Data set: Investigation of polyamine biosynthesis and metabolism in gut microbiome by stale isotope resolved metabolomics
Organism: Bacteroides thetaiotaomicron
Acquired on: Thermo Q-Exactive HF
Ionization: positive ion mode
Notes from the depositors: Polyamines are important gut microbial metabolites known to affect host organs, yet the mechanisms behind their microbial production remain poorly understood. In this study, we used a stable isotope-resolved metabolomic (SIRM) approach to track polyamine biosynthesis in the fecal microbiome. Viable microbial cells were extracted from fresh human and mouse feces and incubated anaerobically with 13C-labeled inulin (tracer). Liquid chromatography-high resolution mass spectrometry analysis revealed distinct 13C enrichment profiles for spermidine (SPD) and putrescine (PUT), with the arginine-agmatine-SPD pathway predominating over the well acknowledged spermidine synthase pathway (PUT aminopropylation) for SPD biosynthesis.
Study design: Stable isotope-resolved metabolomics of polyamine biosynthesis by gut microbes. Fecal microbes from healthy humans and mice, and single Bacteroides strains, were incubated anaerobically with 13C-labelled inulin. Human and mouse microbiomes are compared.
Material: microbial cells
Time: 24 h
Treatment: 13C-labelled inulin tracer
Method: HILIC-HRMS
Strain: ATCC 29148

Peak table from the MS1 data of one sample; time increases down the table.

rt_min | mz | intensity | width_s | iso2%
15.50 | 74.0971 | 7.1e5 | 8 | -
15.52 | 114.0917 | 8.6e5 | 26 | -
15.52 | 101.0795 | 6.6e5 | 5 | -
15.52 | 259.1290 | 3.2e5 | 23 | -
15.52 | 266.1612 | 1.6e6 | 22 | -
15.55 | 116.0709 | 1.9e6 | 5 | -
15.55 | 229.1185 | 7.9e5 | 22 | -
15.58 | 109.0764 | 2.2e5 | 10 | -
15.58 | 101.0795 | 6.5e5 | 6 | -
15.58 | 89.0796 | 3.8e5 | 1 | -
15.58 | 146.1289 | 2.4e5 | 22 | -
15.59 | 247.1402 | 2.4e5 | 17 | -
15.60 | 128.9537 | 2.1e5 | 9 | -
15.61 | 199.1079 | 1.4e6 | 17 | -
15.61 | 246.1815 | 2.3e5 | 17 | -
15.63 | 74.0971 | 6.4e5 | 5 | -
15.63 | 89.0800 | 3.6e5 | 2 | -
15.64 | 103.1315 | 3.4e5 | 9 | -
15.65 | 116.0710 | 1.6e6 | 11 | -
15.67 | 130.0865 | 5.3e5 | 4 | -
15.67 | 128.0708 | 2.7e5 | 4 | -
15.67 | 104.0711 | 1.7e6 | 3 | -
15.68 | 74.0971 | 6.1e5 | 2 | -
15.70 | 112.0873 | 1.7e6 | 6 | -
15.70 | 104.0711 | 1.6e6 | 2 | -
15.70 | 84.0814 | 1.2e6 | 3 | -
15.72 | 128.0708 | 8.5e5 | 3 | -
15.72 | 102.0918 | 3.4e5 | 4 | -
15.73 | 84.0814 | 2.2e6 | 2 | -
15.74 | 74.0971 | 6.8e5 | 6 | -
15.74 | 104.0710 | 1.5e6 | 1 | -
15.79 | 104.0711 | 1.4e6 | 8 | -
15.80 | 112.0873 | 1.4e6 | 5 | -
15.81 | 131.1293 | 2.8e5 | 96 | -
15.81 | 191.0768 | 4.1e5 | 37 | -
15.81 | 103.1315 | 3.4e5 | 32 | -
15.81 | 222.1126 | 3.3e5 | 658 | -
15.84 | 99.0922 | 1.7e6 | 4 | -
15.84 | 271.1597 | 4.4e5 | 27 | -
15.84 | 147.0105 | 4.4e5 | 5 | -
15.86 | 147.1035 | 1.9e5 | 10 | -
15.88 | 99.0922 | 2.7e6 | 3 | -
15.89 | 101.0800 | 5.7e5 | 2 | -
15.89 | 147.1057 | 5.2e5 | 7 | -
15.89 | 359.1642 | 2.3e5 | 26 | -
15.91 | 147.1072 | 6.5e5 | 3 | -
15.91 | 148.1188 | 2.6e5 | 3 | -
15.94 | 358.2006 | 2.0e6 | 22 | -
15.95 | 149.1169 | 4.1e5 | 17 | -
15.95 | 84.1252 | 2.9e5 | 4 | -
15.97 | 359.2043 | 2.7e5 | 23 | -
15.97 | 85.0847 | 2.5e6 | 4 | -
15.97 | 293.2183 | 1.8e6 | 16 | -
15.97 | 129.1024 | 8.8e5 | 11 | -
15.97 | 148.1103 | 7.5e5 | 18 | -
15.97 | 315.2004 | 6.2e5 | 21 | -
15.97 | 85.0654 | 4.7e5 | 18 | -
15.97 | 144.0656 | 3.6e5 | 19 | -
15.97 | 84.0370 | 2.9e5 | 4 | -
15.97 | 86.0606 | 2.7e5 | 84 | -
15.98 | 169.0949 | 2.4e6 | 30 | -
15.98 | 173.1285 | 2.7e5 | 16 | -
15.98 | 337.1822 | 3.3e5 | 24 | -
15.99 | 294.2222 | 2.7e5 | 12 | -
16.00 | 104.0711 | 1.3e6 | 3 | -
16.00 | 143.0817 | 4.9e5 | 17 | -
16.01 | 160.0606 | 2.8e5 | 18 | -
16.01 | 259.1710 | 2.0e5 | 7 | -
16.01 | 129.1024 | 7.5e5 | 10 | -
16.01 | 117.1026 | 6.8e5 | 18 | -
16.02 | 82.0658 | 3.8e5 | 14 | -
16.04 | 147.1067 | 4.5e5 | 10 | -
16.04 | 100.0955 | 2.6e5 | 18 | -
16.08 | 85.0849 | 1.8e6 | 3 | -
16.08 | 147.1198 | 4.7e5 | 7 | -
16.08 | 146.1653 | 2.8e5 | 372 | -
16.09 | 257.1532 | 4.5e5 | 29 | -
16.12 | 60.0452 | 3.5e5 | 62 | -
16.13 | 99.0921 | 2.3e6 | 1 | -
16.14 | 147.1199 | 2.7e5 | 8 | -
16.14 | 115.0869 | 5.3e5 | 2 | -
16.16 | 133.0973 | 1.4e6 | 3 | -
16.17 | 104.0711 | 1.5e6 | 6 | -
16.19 | 99.0922 | 1.5e6 | 2 | -
16.22 | 112.0873 | 5.1e5 | 14 | -
16.22 | 123.0556 | 1.9e5 | 27 | -
16.22 | 255.0976 | 8.5e5 | 26 | -
16.24 | 102.0918 | 2.4e6 | 3 | -
16.24 | 85.0847 | 6.7e5 | 1 | -
16.24 | 133.0973 | 1.3e6 | 3 | -
16.24 | 99.0923 | 1.1e6 | 3 | -
16.24 | 60.0452 | 3.4e5 | 31 | -
16.25 | 85.0849 | 6.0e5 | 3 | -
16.28 | 319.1502 | 3.5e5 | 20 | -
16.29 | 104.0711 | 1.5e6 | 3 | -
16.29 | 74.0971 | 6.5e5 | 6 | -
16.29 | 133.0973 | 1.3e6 | 3 | -
16.30 | 103.1315 | 2.7e5 | 4 | -
16.31 | 102.0918 | 1.6e6 | 2 | -
16.31 | 125.0712 | 2.0e5 | 20 | -
16.34 | 101.0796 | 6.2e5 | 1 | -
16.35 | 104.0711 | 1.4e6 | 2 | -
16.36 | 133.0974 | 1.4e6 | 4 | -
16.38 | 101.0798 | 5.2e5 | 1 | -
16.39 | 101.0795 | 6.2e5 | 4 | -
16.39 | 133.0973 | 1.3e6 | 1 | -
16.39 | 229.1489 | 9.0e5 | 24 | -
16.39 | 304.1768 | 7.3e5 | 47 | -
16.39 | 104.0710 | 1.6e6 | 1 | -
16.39 | 116.0709 | 5.7e5 | 13 | -
16.41 | 104.0710 | 1.5e6 | 6 | -
16.41 | 133.0973 | 1.3e6 | 2 | -
16.42 | 101.0795 | 6.4e5 | 4 | -
16.43 | 114.0917 | 7.7e5 | 18 | -
16.44 | 285.1671 | 9.8e5 | 21 | -
16.44 | 103.1315 | 3.2e5 | 9 | -
16.46 | 112.0873 | 4.0e5 | 9 | -
16.48 | 89.0796 | 3.8e5 | 2 | -
16.50 | 101.0795 | 6.6e5 | 2 | -
16.51 | 115.0869 | 2.7e5 | 39 | -
16.54 | 95.0609 | 5.5e5 | 8 | -
16.55 | 104.0710 | 1.4e6 | 2 | -
16.55 | 114.0917 | 7.8e5 | 62 | -
16.55 | 101.0795 | 6.5e5 | 4 | -
16.56 | 104.0710 | 1.4e6 | 1 | -
16.57 | 95.0609 | 5.8e5 | 1 | -
16.58 | 130.0864 | 7.7e5 | 2 | -
16.58 | 101.0794 | 6.1e5 | 1 | -
16.58 | 116.0709 | 4.4e5 | 6 | -
16.59 | 101.0795 | 6.4e5 | 5 | -
16.60 | 104.0710 | 1.5e6 | 2 | -
16.62 | 128.0708 | 1.3e6 | 12 | -
16.62 | 130.0865 | 6.6e5 | 3 | -
16.62 | 128.9537 | 2.1e5 | 21 | -
16.62 | 258.1562 | 1.7e6 | 27 | -
16.62 | 104.0711 | 1.5e6 | 2 | -
16.63 | 84.0814 | 1.7e6 | 2 | -
16.63 | 74.0971 | 7.2e5 | 24 | -
16.63 | 95.0609 | 7.2e5 | 10 | -
16.63 | 103.1315 | 3.0e5 | 14 | -
16.67 | 130.0865 | 5.7e5 | 3 | -
16.67 | 104.0711 | 1.4e6 | 5 | -
16.67 | 102.0918 | 3.7e5 | 3 | -
16.70 | 101.0795 | 6.2e5 | 4 | -
16.70 | 130.0977 | 4.0e5 | 21 | -
16.71 | 176.1224 | 6.7e5 | 20 | -
16.71 | 130.0865 | 4.8e5 | 9 | -
16.72 | 84.0814 | 1.3e6 | 3 | -
16.72 | 133.0973 | 8.3e5 | 2 | -
16.73 | 102.0918 | 3.2e5 | 3 | -
16.74 | 130.1592 | 4.9e5 | 41 | -
16.75 | 104.0710 | 1.5e6 | 1 | -
16.75 | 127.0981 | 2.3e5 | 19 | -
16.75 | 95.0611 | 4.4e5 | 1 | -
16.76 | 104.0710 | 1.5e6 | 2 | -
16.76 | 84.0814 | 1.1e6 | 4 | -
16.76 | 74.0971 | 6.6e5 | 3 | -
16.77 | 60.0452 | 3.0e5 | 2 | -
16.79 | 104.0711 | 1.5e6 | 1 | -
16.80 | 104.0711 | 1.5e6 | 1 | -
16.80 | 133.0973 | 9.0e5 | 5 | -
16.80 | 128.9537 | 2.5e5 | 27 | -
16.81 | 131.0817 | 3.7e5 | 55 | -
16.81 | 112.0873 | 3.2e5 | 5 | -
16.82 | 104.0711 | 1.5e6 | 3 | -
16.82 | 74.0971 | 7.1e5 | 7 | -
16.83 | 130.0865 | 4.2e5 | 6 | -
16.85 | 60.0452 | 2.9e5 | 5 | -
16.86 | 84.0814 | 8.8e5 | 3 | -
16.86 | 112.0873 | 3.0e5 | 6 | -
16.88 | 103.1315 | 3.1e5 | 13 | -
16.88 | 147.5874 | 2.9e5 | 23 | -
16.90 | 84.0815 | 7.2e5 | 2 | -
16.90 | 101.0797 | 6.0e5 | 1 | -
16.90 | 60.0452 | 3.0e5 | 5 | -
16.90 | 104.0711 | 1.4e6 | 1 | -
16.90 | 294.1674 | 3.0e5 | 23 | -
16.93 | 74.0971 | 6.4e5 | 3 | -
16.93 | 130.0865 | 3.6e5 | 2 | -
16.95 | 133.0973 | 9.3e5 | 12 | -
16.97 | 84.0814 | 6.6e5 | 2 | -
16.98 | 104.0710 | 1.5e6 | 4 | -
16.99 | 112.0873 | 2.7e5 | 3 | -
17.02 | 84.0814 | 6.3e5 | 5 | -
17.02 | 112.0873 | 2.4e5 | 8 | -
17.03 | 104.0710 | 1.5e6 | 3 | -
17.03 | 101.0795 | 6.5e5 | 12 | -
17.03 | 116.0709 | 4.0e5 | 3 | -
17.04 | 130.0864 | 3.5e5 | 3 | -
17.06 | 103.1315 | 3.1e5 | 6 | -
17.09 | 133.0973 | 7.8e5 | 3 | -
17.09 | 74.0971 | 6.7e5 | 3 | -
17.09 | 84.0814 | 5.7e5 | 4 | -
17.09 | 116.0709 | 3.9e5 | 6 | -
17.11 | 89.0796 | 3.6e5 | 5 | -
17.12 | 128.9537 | 2.5e5 | 2 | -
17.13 | 189.1347 | 3.6e5 | 18 | -
17.14 | 101.0795 | 6.5e5 | 4 | -
17.14 | 104.0710 | 1.5e6 | 5 | -
17.14 | 116.0710 | 3.6e5 | 13 | -
